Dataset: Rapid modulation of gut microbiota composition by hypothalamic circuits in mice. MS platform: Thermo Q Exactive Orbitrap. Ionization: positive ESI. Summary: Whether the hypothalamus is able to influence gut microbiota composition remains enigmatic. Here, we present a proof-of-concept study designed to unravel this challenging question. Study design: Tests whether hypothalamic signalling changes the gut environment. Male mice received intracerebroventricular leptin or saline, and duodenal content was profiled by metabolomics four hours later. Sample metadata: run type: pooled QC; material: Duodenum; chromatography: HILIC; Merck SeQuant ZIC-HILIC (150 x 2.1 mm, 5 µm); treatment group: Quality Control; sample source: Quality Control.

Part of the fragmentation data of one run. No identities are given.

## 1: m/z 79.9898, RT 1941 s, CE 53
| m/z | rel. int. |
|---|---|
| 77.5683 | 100 |

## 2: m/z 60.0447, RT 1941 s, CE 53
| m/z | rel. int. |
|---|---|
| 60.0448 | 8 |
| 60.0811 | 100 |

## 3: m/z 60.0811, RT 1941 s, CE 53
| m/z | rel. int. |
|---|---|
| 60.0447 | 8 |
| 60.0811 | 100 |

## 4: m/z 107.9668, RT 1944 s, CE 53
| m/z | rel. int. |
|---|---|
| 62.9999 | 100 |
| 66.0343 | 25 |

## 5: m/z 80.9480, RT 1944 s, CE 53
| m/z | rel. int. |
|---|---|
| 53.9979 | 51 |
| 54.0343 | 100 |
| 67.0295 | 2 |

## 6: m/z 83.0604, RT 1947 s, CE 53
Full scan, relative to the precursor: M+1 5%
| m/z | rel. int. |
|---|---|
| 61.5515 | 69 |
| 83.0605 | 100 |

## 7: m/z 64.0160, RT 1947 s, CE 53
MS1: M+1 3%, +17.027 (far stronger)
| m/z | rel. int. |
|---|---|
| 53.1822 | 100 |
| 53.7993 | 86 |

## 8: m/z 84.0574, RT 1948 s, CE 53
| m/z | rel. int. |
|---|---|
| 53.0024 | 36 |
| 56.0498 | 100 |
| 81.0059 | 33 |

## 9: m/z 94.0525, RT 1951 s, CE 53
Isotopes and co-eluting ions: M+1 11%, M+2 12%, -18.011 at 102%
| m/z | rel. int. |
|---|---|
| 52.0186 | 70 |
| 92.0003 | 100 |
| 94.0527 | 51 |

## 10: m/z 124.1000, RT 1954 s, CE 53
| m/z | rel. int. |
|---|---|
| 59.0680 | 22 |
| 77.0913 | 100 |
| 79.0543 | 21 |
| 95.0493 | 20 |

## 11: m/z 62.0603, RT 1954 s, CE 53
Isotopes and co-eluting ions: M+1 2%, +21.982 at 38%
| m/z | rel. int. |
|---|---|
| 52.7642 | 16 |
| 55.6539 | 16 |
| 62.0604 | 100 |

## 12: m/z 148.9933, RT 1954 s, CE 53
| m/z | rel. int. |
|---|---|
| 55.4589 | 74 |
| 56.6287 | 71 |
| 65.4504 | 68 |
| 66.7412 | 84 |
| 67.9243 | 80 |
| 88.1362 | 93 |
| 92.0027 | 100 |
| 98.5157 | 73 |
| 106.5521 | 94 |

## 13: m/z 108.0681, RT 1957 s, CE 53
| m/z | rel. int. |
|---|---|
| 62.9998 | 100 |
| 72.0809 | 29 |

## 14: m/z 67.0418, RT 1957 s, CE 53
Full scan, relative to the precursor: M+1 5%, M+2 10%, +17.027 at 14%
| m/z | rel. int. |
|---|---|
| 51.7589 | 90 |
| 54.9191 | 96 |
| 56.8613 | 100 |
| 63.0099 | 95 |

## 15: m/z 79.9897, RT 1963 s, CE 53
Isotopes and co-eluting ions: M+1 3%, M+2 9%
| m/z | rel. int. |
|---|---|
| 69.3352 | 100 |

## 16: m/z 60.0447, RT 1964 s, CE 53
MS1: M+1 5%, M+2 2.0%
| m/z | rel. int. |
|---|---|
| 60.0447 | 8 |
| 60.0811 | 100 |

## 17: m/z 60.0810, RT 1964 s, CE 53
| m/z | rel. int. |
|---|---|
| 60.0447 | 7 |
| 60.0811 | 100 |

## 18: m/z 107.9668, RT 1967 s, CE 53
| m/z | rel. int. |
|---|---|
| 54.9785 | 19 |
| 62.9997 | 100 |
| 67.0418 | 35 |
| 80.0264 | 22 |

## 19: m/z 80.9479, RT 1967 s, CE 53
| m/z | rel. int. |
|---|---|
| 53.9979 | 51 |
| 54.0342 | 100 |

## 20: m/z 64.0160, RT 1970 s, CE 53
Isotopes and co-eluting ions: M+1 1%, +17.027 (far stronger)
| m/z | rel. int. |
|---|---|
| 64.2198 | 100 |

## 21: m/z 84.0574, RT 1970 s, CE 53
| m/z | rel. int. |
|---|---|
| 53.0027 | 31 |
| 56.0499 | 100 |
| 62.0215 | 28 |
| 68.8990 | 29 |

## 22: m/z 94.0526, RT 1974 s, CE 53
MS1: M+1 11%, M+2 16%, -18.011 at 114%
| m/z | rel. int. |
|---|---|
| 51.0036 | 78 |
| 52.0189 | 100 |
| 54.0185 | 82 |

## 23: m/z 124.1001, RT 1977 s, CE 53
| m/z | rel. int. |
|---|---|
| 59.0682 | 19 |
| 70.0503 | 14 |
| 77.0913 | 100 |
| 79.0545 | 32 |

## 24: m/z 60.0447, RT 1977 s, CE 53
| m/z | rel. int. |
|---|---|
| 52.0543 | 83 |
| 52.6676 | 86 |
| 56.1663 | 100 |

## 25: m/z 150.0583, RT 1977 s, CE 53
| m/z | rel. int. |
|---|---|
| 56.0498 | 89 |
| 61.0109 | 100 |
| 133.0834 | 33 |

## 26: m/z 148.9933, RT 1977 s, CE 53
| m/z | rel. int. |
|---|---|
| 51.8413 | 82 |
| 53.3277 | 85 |
| 53.7715 | 65 |
| 55.3034 | 82 |
| 64.5973 | 84 |
| 83.2283 | 80 |
| 92.0021 | 98 |
| 99.6470 | 79 |
| 112.3701 | 100 |

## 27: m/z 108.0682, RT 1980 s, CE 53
| m/z | rel. int. |
|---|---|
| 63.0000 | 100 |
| 72.0810 | 51 |
| 77.0320 | 37 |
| 92.0024 | 43 |

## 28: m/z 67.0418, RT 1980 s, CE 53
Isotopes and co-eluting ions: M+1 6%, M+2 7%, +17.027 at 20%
| m/z | rel. int. |
|---|---|
| 63.7136 | 100 |
